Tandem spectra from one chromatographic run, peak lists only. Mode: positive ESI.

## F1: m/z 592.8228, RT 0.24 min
LARGE [over 10%] | 160.0354	164.0297	177.0247	177.0612	191.0407	191.0765	203.0532	216.9240	584.8136	592.8242

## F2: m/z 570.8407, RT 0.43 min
LARGE [over 10%] | 110.0723	129.1030	147.0779	231.1248	284.1343	483.8105	488.8004	497.8041	519.3201	570.8400

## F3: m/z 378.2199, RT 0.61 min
LARGE [over 10%] | 84.0820	110.0718	129.1023	150.0923	198.1133	216.1235	231.1244	284.1704	293.1495	341.1703

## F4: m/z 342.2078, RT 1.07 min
LARGE [over 10%] | 84.0461	84.0817	129.1020	181.0983	209.0916
SMALL [up to 10%] | 70.0663	130.1046	230.1485	246.1797	337.1874

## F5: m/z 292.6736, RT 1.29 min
LARGE [over 10%] | 84.0466	84.0821	119.0497	123.0433	136.0755	137.0773	165.0542	182.0827
SMALL [up to 10%] | 147.0415	202.0882

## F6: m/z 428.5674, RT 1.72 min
LARGE [over 10%] | 70.0671	86.0979	110.0715	183.1483	211.1446	217.1187	231.1248	235.1179	314.1695	330.1888

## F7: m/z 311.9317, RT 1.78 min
LARGE [over 10%] | 84.0820	129.1019	130.0873	147.1120	216.1334	244.1625
SMALL [up to 10%] | 72.0796	105.0354	130.1043	157.0970

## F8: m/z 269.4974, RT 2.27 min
LARGE [over 10%] | 84.0822	103.0552	120.0802	129.1018	130.1065	205.0989
SMALL [up to 10%] | 121.0779	169.0966	223.1111	240.1351

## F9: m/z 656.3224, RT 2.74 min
LARGE [over 10%] | 157.0962	185.0911	230.1150	245.1127	392.1790	411.1866	472.2372	524.2670	569.2917	656.3196

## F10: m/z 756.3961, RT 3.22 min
LARGE [over 10%] | 110.0705	263.1362	339.1993	382.1844	400.1938	466.2728	494.2672	495.2703	756.3962
SMALL [up to 10%] | 467.2766

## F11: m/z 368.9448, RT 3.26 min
LARGE [over 10%] | 70.0661	84.0811	110.0703	120.0797	129.1011	155.0907	226.1521	231.1211	266.1579	310.1724

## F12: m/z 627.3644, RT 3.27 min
LARGE [over 10%] | 169.1317	197.1264	211.1417	217.1159	310.2091	312.1885	318.1622	411.2563	528.2971	627.3645

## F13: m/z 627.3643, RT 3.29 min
LARGE [over 10%] | 169.1316	183.1466	197.1261	211.1420	217.1157	312.1882	318.1624	411.2561	412.2589	627.3637

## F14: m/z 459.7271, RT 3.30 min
LARGE [over 10%] | 70.0661	110.0702	129.1000	166.0582	251.1482	263.1357	264.1379	322.1386	352.1481	417.7057

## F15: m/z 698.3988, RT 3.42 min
LARGE [over 10%] | 183.1468	211.1413	217.1152	268.1615	294.1771	312.1875	318.1615	482.2909	528.2953	529.2982

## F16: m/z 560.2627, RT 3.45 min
LARGE [over 10%] | 120.0791	141.1000	169.0945	245.1095	246.1126	392.1758	560.2626
SMALL [up to 10%] | 217.1301	316.1605

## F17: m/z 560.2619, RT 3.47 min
LARGE [over 10%] | 120.0789	141.0998	169.0942	245.1091	246.1122	392.1749	560.2620
SMALL [up to 10%] | 70.0656	217.1295	316.1600

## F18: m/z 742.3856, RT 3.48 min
LARGE [over 10%] | 284.1192	369.2070	383.1865	397.2015	468.2739	496.2682	497.2717	595.3350	643.3189	742.3855

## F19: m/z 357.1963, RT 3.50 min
LARGE [over 10%] | 91.0531	119.0473	136.0734	239.1460
SMALL [up to 10%] | 112.0848	137.0762	185.1002	275.1451	321.1488	338.1776

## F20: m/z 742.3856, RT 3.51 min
LARGE [over 10%] | 284.1185	369.2070	383.1858	397.2012	468.2733	496.2678	497.2718	595.3353	643.3179	742.3849

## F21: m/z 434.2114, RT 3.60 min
LARGE [over 10%] | 70.0651	84.0797	110.0691	120.0782	129.0993	166.0577	176.1141	226.1133	263.1326	264.1357

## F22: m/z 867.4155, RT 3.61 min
LARGE [over 10%] | 400.1888	577.2966	605.2892	606.2935	867.4152
SMALL [up to 10%] | 263.1323	382.1771	450.2257	468.2343	578.3004

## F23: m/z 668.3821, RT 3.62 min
LARGE [over 10%] | 183.1448	211.1390	248.1184	308.1897	458.2505	555.3005	556.3042	668.3818
SMALL [up to 10%] | 409.2357	421.2715

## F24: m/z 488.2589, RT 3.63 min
LARGE [over 10%] | 86.0951	102.0527	181.0559	199.0658	200.1340	216.0919	226.0762	244.0861	245.1793	294.1371

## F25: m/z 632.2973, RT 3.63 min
LARGE [over 10%] | 102.0527	132.0987	197.1233	215.1333	225.1172	241.0753	243.1273	259.0852	354.1564	372.1666

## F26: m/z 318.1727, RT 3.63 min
LARGE [over 10%] | 86.0947	146.0562	159.0875	188.0659	189.0692
SMALL [up to 10%] | 144.0770	147.0600	170.0562	205.0911	215.1342

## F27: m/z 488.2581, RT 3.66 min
LARGE [over 10%] | 86.0950	102.0525	129.0983	181.0560	199.0656	200.1337	216.0918	226.0757	244.0856	294.1358

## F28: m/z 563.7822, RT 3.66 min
LARGE [over 10%] | 86.0948	110.0687	129.0989	197.1228	215.1327	263.1315	264.1347	400.1866	554.7767	563.7823

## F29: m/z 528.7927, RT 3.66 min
LARGE [over 10%] | 70.0648	116.0682	129.0987	181.0922	209.0871	279.1259	280.1291	342.1927	410.2328	438.2230

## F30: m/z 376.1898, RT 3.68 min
LARGE [over 10%] | 70.0645	84.0428	86.0946	110.0683	120.0774	129.0983	176.1130	197.1220	226.1114	263.1305

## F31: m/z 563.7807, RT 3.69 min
LARGE [over 10%] | 86.0943	110.0681	129.0985	175.1126	197.1229	215.1324	216.1165	263.1307	279.1262	524.7747

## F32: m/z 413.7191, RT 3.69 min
LARGE [over 10%] | 70.0648	86.0947	116.0674	127.0826	129.0986	136.0723	155.0776	216.1162	226.1492	297.1350

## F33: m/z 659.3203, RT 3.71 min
LARGE [over 10%] | 217.1269	245.1063	246.1095	268.1573	489.2201
SMALL [up to 10%] | 387.2277	392.1699	415.2217	490.2231	659.3203

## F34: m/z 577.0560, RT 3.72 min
LARGE [over 10%] | 84.0791	129.0984	221.0960	226.1481	249.0905	256.1368	279.1252	280.1289	284.1307	377.1454

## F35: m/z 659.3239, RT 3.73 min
LARGE [over 10%] | 217.1281	245.1077	246.1108	268.1587	489.2223
SMALL [up to 10%] | 387.2298	392.1721	415.2241	490.2255

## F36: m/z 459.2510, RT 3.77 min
LARGE [over 10%] | 70.0651	169.1300	197.1239	263.1332	264.1365	360.1844	361.1878
SMALL [up to 10%] | 126.0524	129.0989	348.1824

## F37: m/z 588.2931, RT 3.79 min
LARGE [over 10%] | 166.0833	169.1307	181.0942	197.1250	209.0883	263.1342	264.1378	326.1653	374.1655	588.2926

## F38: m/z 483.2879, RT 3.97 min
LARGE [over 10%] | 70.0669	86.0975	183.1496	211.1445	215.1394	216.1421	308.1972	312.1922	391.2354	409.2461

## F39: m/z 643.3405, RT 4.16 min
LARGE [over 10%] | 127.0853	136.0749	137.0774	155.0807	181.0960	183.1476	268.1629	292.1274	351.1993	521.7717

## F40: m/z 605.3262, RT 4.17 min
LARGE [over 10%] | 129.1020	136.0748	155.0806	175.1177	181.0959	183.1481	268.1640	292.1271	464.7496	530.3364

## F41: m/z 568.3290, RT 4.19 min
LARGE [over 10%] | 70.0661	155.0798	169.1321	170.1348	197.1270	568.3299
SMALL [up to 10%] | 116.0699	198.1287	310.2101	367.2299

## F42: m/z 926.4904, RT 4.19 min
LARGE [over 10%] | 197.1263	455.2603	554.3290	583.3183	682.3859	683.3892	827.4246	926.4893
SMALL [up to 10%] | 169.1327	828.4240

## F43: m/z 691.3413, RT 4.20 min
LARGE [over 10%] | 129.1009	216.1219	217.1308	227.1002	229.1534	245.1255	251.1448	269.1468	297.1413	326.1674

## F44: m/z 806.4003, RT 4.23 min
LARGE [over 10%] | 217.1315	245.1111	246.1146	247.1411	489.2295	490.2330	560.2660	806.3995
SMALL [up to 10%] | 316.1626	392.1796

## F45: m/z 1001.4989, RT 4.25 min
LARGE [over 10%] | 365.2148	594.3189	772.3951	1001.4981
SMALL [up to 10%] | 230.1109	337.2202	595.3207	741.3872	744.4012	773.3976

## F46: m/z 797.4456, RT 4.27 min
LARGE [over 10%] | 169.1315	197.1262	455.2600	554.3273	583.3171	682.3834	683.3869	698.3787	699.3826	797.4451

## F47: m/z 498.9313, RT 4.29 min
LARGE [over 10%] | 120.0792	129.1007	141.1003	169.0947	186.1213	199.1047	217.1310	219.1457	227.0989	247.1395

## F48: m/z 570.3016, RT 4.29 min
LARGE [over 10%] | 120.0795	129.1008	141.1003	169.0951	199.1054	217.1307	219.1462	227.0997	247.1406	326.1666

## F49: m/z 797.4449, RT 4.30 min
LARGE [over 10%] | 169.1313	197.1255	455.2599	554.3265	583.3159	682.3832	683.3857	698.3785	746.3281	797.4440

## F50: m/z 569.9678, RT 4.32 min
LARGE [over 10%] | 120.0794	129.1006	141.1006	169.0952	199.1050	217.1306	219.1461	227.0996	247.1406	326.1664

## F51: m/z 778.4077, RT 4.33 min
LARGE [over 10%] | 136.0740	181.0945	197.1257	258.1051	275.0987	292.1253	421.1666	568.3291	769.4245	778.4078

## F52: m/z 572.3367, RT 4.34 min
LARGE [over 10%] | 169.1314	197.1258	217.1305	245.1250	279.1665	376.2183	473.2697	474.2730	572.3367
SMALL [up to 10%] | 120.0795

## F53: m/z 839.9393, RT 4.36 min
LARGE [over 10%] | 136.0745	185.1615	213.1566	217.1303	244.1256	245.1267	652.3359	652.8362	733.8644	839.9419

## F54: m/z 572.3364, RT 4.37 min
LARGE [over 10%] | 169.1311	197.1255	217.1301	245.1248	279.1660	376.2176	473.2690	474.2723	572.3362
SMALL [up to 10%] | 126.0529

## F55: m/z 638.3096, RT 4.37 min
LARGE [over 10%] | 199.1048	217.1306	227.0994	245.1248	326.1664	374.1656	445.2381	473.2328	491.2433	638.3093

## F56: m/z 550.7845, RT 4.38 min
LARGE [over 10%] | 136.0740	155.0798	183.1464	213.0841	217.1306	230.1097	235.1400	245.1258	337.2187	365.2154

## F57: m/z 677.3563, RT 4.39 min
LARGE [over 10%] | 120.0794	169.0949	213.1205	217.1306	219.1461	245.1255	247.1408	263.1350	360.1869	431.2224

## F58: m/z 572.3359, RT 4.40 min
LARGE [over 10%] | 169.1310	197.1254	217.1301	245.1246	279.1664	376.2176	473.2689	474.2719	572.3359
SMALL [up to 10%] | 120.0788

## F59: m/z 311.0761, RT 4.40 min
LARGE [over 10%] | 92.0488	108.0432	154.0590	156.0092	156.0744	245.0995	311.0759
SMALL [up to 10%] | 155.0663	173.0557	218.0195

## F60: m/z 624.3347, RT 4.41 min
LARGE [over 10%] | 86.0963	183.1101	201.1202	228.1304	229.1148	244.0892	311.0763	322.1828	435.2648	622.0190

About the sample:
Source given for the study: food metagenome
MS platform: maXis
Preparation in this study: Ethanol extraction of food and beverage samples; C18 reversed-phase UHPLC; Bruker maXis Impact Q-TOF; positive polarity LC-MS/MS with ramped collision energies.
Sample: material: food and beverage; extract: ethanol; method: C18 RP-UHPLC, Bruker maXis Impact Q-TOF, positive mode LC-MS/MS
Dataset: Global Foodomics dataset 3500
Tags: food
